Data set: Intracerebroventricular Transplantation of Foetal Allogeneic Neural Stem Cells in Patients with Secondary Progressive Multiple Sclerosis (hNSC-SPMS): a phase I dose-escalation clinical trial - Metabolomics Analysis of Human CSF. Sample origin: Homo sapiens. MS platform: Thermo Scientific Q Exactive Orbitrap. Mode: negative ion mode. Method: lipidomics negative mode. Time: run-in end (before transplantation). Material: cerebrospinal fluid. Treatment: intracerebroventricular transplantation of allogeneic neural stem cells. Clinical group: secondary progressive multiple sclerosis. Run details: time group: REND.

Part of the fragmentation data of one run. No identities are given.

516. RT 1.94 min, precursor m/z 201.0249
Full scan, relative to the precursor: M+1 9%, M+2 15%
59.012=100
157.035=5
159.014=5
201.025=14

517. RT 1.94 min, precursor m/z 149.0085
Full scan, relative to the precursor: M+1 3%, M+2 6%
65.013=5
68.919=5
91.029=6
93.000=5
102.913=5
118.909=5
131.061=7
149.008=100

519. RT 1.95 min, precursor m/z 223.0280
74.989=4
93.000=4
149.008=4
206.996=2
223.028=100

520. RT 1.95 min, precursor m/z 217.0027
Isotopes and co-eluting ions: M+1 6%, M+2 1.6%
59.012=100
174.992=40
217.003=15

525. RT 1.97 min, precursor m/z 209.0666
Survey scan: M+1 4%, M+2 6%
149.008=100
167.019=7

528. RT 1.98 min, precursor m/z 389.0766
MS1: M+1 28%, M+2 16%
208.976=35
266.964=10
282.995=63
299.027=100
301.006=10
373.046=5

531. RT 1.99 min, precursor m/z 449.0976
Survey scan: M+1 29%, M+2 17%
89.041=6
208.976=20
225.006=4
268.944=20
282.995=46
299.026=100
301.004=8
340.982=5
341.656=4
342.963=23
358.994=24
377.006=6
389.076=13
405.107=5

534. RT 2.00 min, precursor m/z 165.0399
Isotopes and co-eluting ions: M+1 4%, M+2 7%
74.989=8
91.021=4
93.000=5
149.008=100
165.040=16

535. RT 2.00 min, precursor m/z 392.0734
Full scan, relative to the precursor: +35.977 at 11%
208.976=13
209.976=13
210.973=15
211.974=11
263.739=4
267.965=6
269.961=9
280.040=4
283.995=19
284.993=27
285.993=53
300.027=32
301.025=53
302.025=100
304.004=7
323.775=5
376.042=9

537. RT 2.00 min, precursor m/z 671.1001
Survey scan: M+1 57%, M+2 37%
84.024=10
490.998=100
590.817=13
629.274=12

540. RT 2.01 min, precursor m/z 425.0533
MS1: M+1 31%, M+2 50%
54.232=70
64.864=67
65.025=88
113.272=76
142.328=87
199.550=95
213.396=88
236.590=100
306.464=89

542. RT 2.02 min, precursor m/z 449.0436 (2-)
55.662=5
82.505=5
90.004=5
102.481=6
104.431=5
129.563=6
174.221=5
208.975=20
266.966=8
268.943=17
282.995=37
296.607=5
299.027=100
342.962=11
358.993=9
389.077=12
401.860=6
449.045=20

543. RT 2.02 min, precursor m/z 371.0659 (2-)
52.160=6
53.354=6
66.070=6
89.041=35
100.728=6
149.008=32
199.446=8
208.911=7
209.586=6
223.028=100
257.661=8
288.299=7
292.089=8
313.165=7
384.875=7

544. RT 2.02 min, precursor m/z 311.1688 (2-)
50.750=3
61.531=3
82.074=4
139.337=5
183.012=18
311.168=100

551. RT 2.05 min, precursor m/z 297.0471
74.989=5
149.008=67
223.028=4
264.984=43
281.016=23
282.996=5
297.047=100

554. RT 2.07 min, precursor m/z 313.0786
74.989=16
91.021=100
93.000=13
223.028=20
297.048=4

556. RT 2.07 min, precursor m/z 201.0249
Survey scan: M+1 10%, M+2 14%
59.012=100
157.035=5
159.014=5
201.025=12

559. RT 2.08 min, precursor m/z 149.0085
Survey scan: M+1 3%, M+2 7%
59.966=1
74.989=6
93.000=6
149.008=100

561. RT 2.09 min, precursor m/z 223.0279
74.989=4
93.000=4
149.008=4
206.997=3
223.028=100

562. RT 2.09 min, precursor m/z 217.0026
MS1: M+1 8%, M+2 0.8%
59.012=100
174.992=48
217.002=18

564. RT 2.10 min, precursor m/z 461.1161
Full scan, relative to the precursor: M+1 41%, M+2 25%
89.041=90
281.016=32
282.995=5
339.004=15
355.036=8
371.066=100
445.084=11

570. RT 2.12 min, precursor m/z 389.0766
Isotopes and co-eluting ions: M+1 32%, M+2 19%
208.976=34
266.964=10
282.995=57
299.027=100
301.005=8
373.044=5

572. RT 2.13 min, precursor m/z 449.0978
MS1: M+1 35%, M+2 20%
189.120=14
208.976=30
228.835=12
282.995=42
299.027=100
305.075=13
358.995=22

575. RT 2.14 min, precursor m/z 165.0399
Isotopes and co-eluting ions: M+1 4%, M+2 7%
74.989=7
91.021=4
93.000=5
149.008=100
165.040=16

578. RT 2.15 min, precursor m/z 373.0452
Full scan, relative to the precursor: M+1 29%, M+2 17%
56.895=4
74.989=8
89.041=4
91.021=100
92.116=4
93.000=15
108.092=4
208.976=6
223.028=14
225.007=21
268.093=5
282.995=22
357.013=41
358.993=15
373.044=10

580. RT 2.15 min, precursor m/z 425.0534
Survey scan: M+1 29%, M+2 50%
52.161=83
68.235=91
229.388=100
335.787=100

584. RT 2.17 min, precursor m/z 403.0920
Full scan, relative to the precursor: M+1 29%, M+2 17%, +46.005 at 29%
89.041=11
165.004=5
222.992=5
264.984=39
281.016=13
282.995=6
297.011=6
299.027=10
313.042=100
387.061=11

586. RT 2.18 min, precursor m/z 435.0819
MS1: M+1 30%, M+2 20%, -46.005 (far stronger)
52.948=8
59.012=28
100.921=8
124.990=7
208.976=15
230.760=9
282.993=39
299.026=100
330.698=8
332.916=9
389.075=12
405.319=8

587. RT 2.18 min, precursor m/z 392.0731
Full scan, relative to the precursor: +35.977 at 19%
173.157=11
208.976=23
209.976=19
210.973=18
211.974=17
283.995=23
284.992=27
285.992=53
300.027=27
301.024=46
302.025=100
377.264=11

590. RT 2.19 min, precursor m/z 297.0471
149.008=79
223.028=4
264.984=47
281.016=23
282.995=5
297.047=100

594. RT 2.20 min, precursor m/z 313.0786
74.989=6
89.041=9
91.021=43
93.000=7
223.028=100
297.047=9

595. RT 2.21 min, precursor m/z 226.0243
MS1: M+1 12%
66.079=1
74.989=1
76.986=2
93.000=2
94.997=2
150.008=2
151.005=2
166.039=2
209.976=2
209.994=2
226.026=100

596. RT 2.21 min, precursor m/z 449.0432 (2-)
64.074=5
78.625=6
89.041=8
208.976=20
219.304=5
225.007=9
227.004=5
268.943=29
282.995=44
299.026=100
339.525=5
340.982=8
342.962=19
358.993=23
377.005=8
389.076=17
391.354=5
449.043=22

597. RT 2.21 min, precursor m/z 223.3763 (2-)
59.966=9
74.989=100
93.000=52
149.009=70
206.996=44
241.040=20

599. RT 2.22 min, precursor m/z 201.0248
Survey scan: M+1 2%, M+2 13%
59.012=100
157.035=5
159.014=5
201.025=12

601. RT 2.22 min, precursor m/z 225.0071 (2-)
74.989=100
76.986=34
93.000=63
94.997=21
149.008=90
151.005=45
165.040=28
208.975=45
208.994=73
243.037=49

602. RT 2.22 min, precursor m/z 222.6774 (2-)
74.989=100
93.000=35
149.009=74
206.997=44
241.040=30

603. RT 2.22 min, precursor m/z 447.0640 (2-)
64.444=6
88.608=6
89.041=10
93.985=7
127.040=7
149.008=7
165.089=6
189.512=7
208.977=8
223.028=47
223.392=6
225.007=100
229.431=6
247.693=6
254.582=7
262.243=6
319.844=8
357.012=15

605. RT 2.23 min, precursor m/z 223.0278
74.989=6
93.000=2
149.008=3
206.997=2
223.028=100

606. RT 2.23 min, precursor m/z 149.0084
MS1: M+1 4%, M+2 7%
59.966=1
74.989=8
93.000=5
122.082=1
149.008=100

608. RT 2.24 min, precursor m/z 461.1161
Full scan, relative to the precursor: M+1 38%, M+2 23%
89.041=87
281.015=26
282.996=5
339.005=15
355.036=8
371.066=100
445.085=11
461.115=4

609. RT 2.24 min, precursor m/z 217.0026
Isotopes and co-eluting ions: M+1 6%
59.012=100
174.992=38
217.003=15

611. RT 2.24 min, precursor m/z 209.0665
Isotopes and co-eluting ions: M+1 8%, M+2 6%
149.008=100
167.019=5

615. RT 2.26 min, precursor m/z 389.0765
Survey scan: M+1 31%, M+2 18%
208.976=35
266.964=10
282.995=63
299.026=100
301.005=9
373.047=6

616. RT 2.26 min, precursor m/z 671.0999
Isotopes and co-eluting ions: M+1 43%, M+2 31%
57.022=8
64.894=9
80.968=11
124.836=10
153.055=10
161.174=11
221.232=10
272.832=10
274.178=11
346.065=11
490.999=100

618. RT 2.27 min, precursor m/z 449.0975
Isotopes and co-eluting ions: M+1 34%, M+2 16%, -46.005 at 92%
189.849=6
208.976=22
223.028=7
225.007=22
226.008=5
227.004=9
256.083=5
266.963=9
268.943=32
282.995=43
299.027=100
299.059=10
301.004=7
342.962=23
358.993=18
373.044=6
377.007=10
389.078=19

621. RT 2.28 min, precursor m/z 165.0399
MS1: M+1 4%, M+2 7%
74.989=8
91.021=4
93.000=5
149.008=100
165.040=16

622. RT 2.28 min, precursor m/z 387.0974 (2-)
54.151=10
64.601=10
78.949=11
84.555=10
105.267=12
149.008=23
165.040=28
281.017=17
297.047=100
355.038=14

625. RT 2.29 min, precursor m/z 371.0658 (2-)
53.526=6
89.041=36
90.520=7
100.885=7
112.009=7
131.501=8
148.998=7
149.008=41
202.600=7
223.028=100
235.343=9

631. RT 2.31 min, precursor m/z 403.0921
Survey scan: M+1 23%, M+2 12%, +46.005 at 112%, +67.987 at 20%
89.042=6
177.181=5
264.985=37
280.980=5
281.015=11
282.995=11
297.013=6
299.026=11
301.007=5
313.043=100
387.058=7

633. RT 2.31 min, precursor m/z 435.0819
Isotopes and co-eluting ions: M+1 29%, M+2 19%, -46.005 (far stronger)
59.012=11
208.976=14
282.995=36
299.027=100
301.005=8
317.035=6
373.046=5
389.076=13

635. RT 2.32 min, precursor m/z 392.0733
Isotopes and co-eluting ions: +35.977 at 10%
208.976=9
209.976=17
210.972=20
211.974=14
268.963=6
269.963=9
283.994=24
284.992=34
285.993=62
299.026=4
300.027=33
301.024=48
302.025=100
303.005=5
304.005=7
376.044=8

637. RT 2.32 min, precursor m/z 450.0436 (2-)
132.196=9
208.976=15
209.976=10
268.942=48
269.944=55
282.996=24
283.996=46
299.028=44
300.027=100
341.985=17
342.962=25
343.961=82
358.993=15
359.993=57
378.004=12
390.077=23
450.044=100
452.026=9

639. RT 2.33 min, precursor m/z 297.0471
74.989=4
93.000=4
149.008=62
264.985=40
271.138=3
276.243=4
281.015=23
282.995=10
297.047=100

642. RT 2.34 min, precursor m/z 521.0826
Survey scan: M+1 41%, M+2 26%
89.041=33
242.824=11
282.995=25
340.984=100
393.329=13
408.344=13
414.999=22
431.032=52
521.084=60

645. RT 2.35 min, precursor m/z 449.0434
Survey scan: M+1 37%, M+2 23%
89.041=11
208.976=21
266.963=8
268.943=87
282.995=36
299.027=88
301.006=5
340.982=16
342.962=99
358.993=65
360.972=10
373.044=7
377.003=29
389.077=11
416.979=6
431.032=5
433.012=11
449.043=100

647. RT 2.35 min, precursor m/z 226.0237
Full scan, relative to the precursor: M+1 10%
74.989=2
93.000=4
98.003=2
149.009=2
150.009=8
151.811=2
166.040=4
184.815=2
209.976=6
226.026=100

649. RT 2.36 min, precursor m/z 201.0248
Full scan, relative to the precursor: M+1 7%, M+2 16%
59.012=100
157.035=5
159.013=6
201.025=11

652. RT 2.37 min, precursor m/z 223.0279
74.989=6
93.000=3
98.876=1
149.009=4
194.777=1
206.996=3
223.028=100

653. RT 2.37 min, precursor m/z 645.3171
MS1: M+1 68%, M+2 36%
66.984=16
79.977=14
92.861=19
96.986=16
203.247=17
208.975=21
238.987=17
282.997=44
299.027=100
370.746=17
389.076=29
549.445=17

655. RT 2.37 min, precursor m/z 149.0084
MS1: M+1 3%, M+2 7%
59.966=1
74.989=8
93.000=5
129.933=1
149.008=100

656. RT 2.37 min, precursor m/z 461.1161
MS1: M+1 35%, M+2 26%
89.041=83
264.987=4
281.016=27
282.995=9
339.003=15
355.037=4
371.066=100
375.026=4
445.085=10

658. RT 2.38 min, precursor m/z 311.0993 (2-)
60.903=5
71.560=5
89.041=91
92.484=5
118.150=6
141.577=7
149.009=13
221.049=33
223.028=14
236.540=6
275.782=5
279.036=24
297.047=6
311.099=100

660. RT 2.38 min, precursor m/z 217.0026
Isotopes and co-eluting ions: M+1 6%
59.012=100
174.992=43
217.003=15

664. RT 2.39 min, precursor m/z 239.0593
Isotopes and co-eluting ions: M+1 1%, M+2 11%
91.021=11
223.028=100

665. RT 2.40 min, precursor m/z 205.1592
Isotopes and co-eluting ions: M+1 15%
75.989=2
119.075=2
137.996=2
197.795=2
205.159=100

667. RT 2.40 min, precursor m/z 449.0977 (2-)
89.041=11
208.976=17
225.007=13
227.005=15
268.943=89
270.924=6
282.995=42
292.822=6
299.026=98
301.007=9
310.862=6
340.983=16
342.962=100
358.992=77
360.971=6
377.005=32
389.074=10
433.015=12

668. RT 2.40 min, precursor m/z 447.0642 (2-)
89.042=7
94.985=5
109.679=4
117.835=4
148.408=4
208.976=15
223.029=29
225.007=100
243.019=6
357.014=44
387.422=5
406.598=5
434.863=5
444.826=5

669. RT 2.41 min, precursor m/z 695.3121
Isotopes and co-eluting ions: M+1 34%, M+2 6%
59.012=100
59.070=14
75.969=15
136.105=15
202.186=16
359.718=15

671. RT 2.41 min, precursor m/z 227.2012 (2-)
53.244=4
60.179=4
65.871=4
70.549=5
76.986=9
80.958=6
88.903=5
90.899=4
92.999=5
94.997=10
138.286=4
138.600=5
151.005=6
181.695=5
210.991=6
227.201=100

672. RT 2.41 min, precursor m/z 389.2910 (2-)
59.012=5
208.976=32
266.963=10
282.995=63
299.027=100
300.029=4
301.006=9
373.046=4

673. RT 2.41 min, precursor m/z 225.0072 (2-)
74.989=100
76.986=50
93.000=56
94.997=18
149.009=49
151.005=50
208.975=24
208.994=67
243.037=40

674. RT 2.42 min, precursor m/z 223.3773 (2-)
74.989=100
93.000=54
149.008=72
206.996=45
241.039=28

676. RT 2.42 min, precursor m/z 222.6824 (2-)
74.989=100
93.000=43
149.008=64
206.996=52
241.039=29
